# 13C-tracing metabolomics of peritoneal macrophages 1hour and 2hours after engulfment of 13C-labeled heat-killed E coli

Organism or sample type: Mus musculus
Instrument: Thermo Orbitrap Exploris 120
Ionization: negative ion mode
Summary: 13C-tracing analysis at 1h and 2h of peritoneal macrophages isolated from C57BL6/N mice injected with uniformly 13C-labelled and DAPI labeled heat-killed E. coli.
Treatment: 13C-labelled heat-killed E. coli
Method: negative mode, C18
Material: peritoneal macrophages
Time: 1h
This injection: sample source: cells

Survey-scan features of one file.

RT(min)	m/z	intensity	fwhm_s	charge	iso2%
2.20	65.014	2.2e5	4	-	-
2.20	161.914	1.9e5	13	-	-
2.20	100.934	1.9e5	4	-	-
2.20	199.170	1.6e5	4	-	-
2.20	858.678	1.6e5	2	-	-
2.20	384.176	1.3e5	4	-	-
2.20	427.190	1.3e5	7	-	-
2.20	311.117	1.1e5	2	-	-
2.20	653.358	5.4e5	7	-	-
2.20	780.592	2.9e5	6	-	-
2.20	820.598	2.2e5	4	-	-
2.20	439.256	2.0e5	18	-	-
2.20	348.203	1.7e5	7	-	-
2.20	850.561	1.5e5	2	-	-
2.21	348.266	4.0e5	7	-	-
2.21	368.219	3.8e5	4	-	-
2.21	367.222	6.1e5	10	-	-
2.21	405.304	5.6e5	12	-	-
2.21	417.268	3.2e5	5	-	-
2.21	547.422	2.9e5	5	-	-
2.21	525.310	2.8e5	11	-	-
2.21	447.245	2.5e5	2	-	-
2.21	439.183	1.4e5	3	-	-
2.21	97.579	1.4e5	9	-	-
2.21	135.043	1.4e5	13	-	-
2.22	594.376	5.5e5	22	-	-
2.22	819.595	5.4e5	18	-	-
2.22	611.384	4.9e5	17	-	-
2.22	339.236	3.5e5	11	-	-
2.22	654.360	2.6e5	6	-	-
2.22	331.284	2.1e5	19	-	-
2.22	325.079	2.1e5	1	-	-
2.22	372.294	1.8e5	5	-	-
2.22	283.228	1.7e5	3	-	-
2.22	821.545	1.7e5	4	-	-
2.22	729.563	1.2e5	2	-	-
2.22	91.305	1.0e5	4	-	-
2.22	597.368	6.1e5	12	1	-
2.22	97.328	6.1e5	14	-	-
2.22	479.118	5.4e5	13	-	-
2.22	455.267	5.4e5	16	1	-
2.22	831.595	3.7e5	3	1	-
2.22	551.362	3.6e5	3	-	-
2.22	422.150	3.6e5	5	-	-
2.22	377.273	3.5e5	5	-	-
2.22	848.650	2.9e5	4	-	-
2.22	592.866	2.6e5	5	-	-
2.22	161.022	2.1e5	15	-	-
2.22	734.534	2.1e5	5	-	-
2.22	759.618	2.1e5	6	-	-
2.22	421.157	1.7e5	2	-	-
2.22	187.098	1.5e5	3	-	-
2.22	555.266	1.5e5	3	-	-
2.22	295.228	1.4e5	3	-	-
2.22	297.280	1.4e5	2	-	-
2.23	784.513	3.9e5	7	-	-
2.23	779.590	3.6e5	8	-	-
2.23	404.292	3.4e5	8	-	-
2.23	808.513	2.8e5	7	-	-
2.23	495.300	2.7e5	8	-	-
2.23	817.580	2.1e5	2	-	-
2.23	367.168	1.8e5	10	-	-
2.23	413.174	1.8e5	3	-	-
2.23	773.634	1.6e5	3	-	-
2.23	141.017	5.5e5	20	-	-
2.23	343.267	3.5e5	11	-	-
2.23	136.899	1.6e5	2	-	-
2.23	349.216	1.4e5	2	-	-
2.23	448.239	1.4e5	2	-	-
2.23	345.283	2.1e5	16	-	-
2.23	764.521	1.9e5	6	-	-
2.23	612.386	1.8e5	6	-	-
2.23	647.306	1.7e5	3	-	-
2.23	503.163	1.4e5	2	-	-
2.24	758.498	5.8e5	9	-	-
2.24	134.897	3.3e5	2	-	-
2.24	614.358	3.1e5	6	-	-
2.24	792.576	3.1e5	7	1	-
2.24	545.264	2.5e5	12	-	-
2.24	369.267	2.3e5	3	-	-
2.24	780.519	2.2e5	14	-	-
2.24	872.694	2.1e5	10	-	-
2.24	515.235	1.9e5	8	-	-
2.24	599.508	1.7e5	1	-	-
2.24	363.274	1.3e5	3	-	-
2.24	841.502	4.6e5	1	1	-
2.24	604.462	4.5e5	2	-	-
2.24	395.239	3.1e5	10	-	-
2.24	387.294	3.1e5	8	-	-
2.24	782.497	3.0e5	16	-	-
2.24	448.187	2.5e5	12	-	-
2.24	595.372	2.0e5	5	-	-
2.24	961.029	1.7e5	4	-	-
2.24	561.438	1.6e5	6	-	-
2.25	617.482	6.3e5	10	-	-
2.25	389.331	6.0e5	16	-	-
2.25	509.261	4.7e5	10	-	-
2.25	816.576	3.9e5	11	-	-
2.25	585.528	3.4e5	10	-	-
2.25	405.286	3.0e5	7	-	-
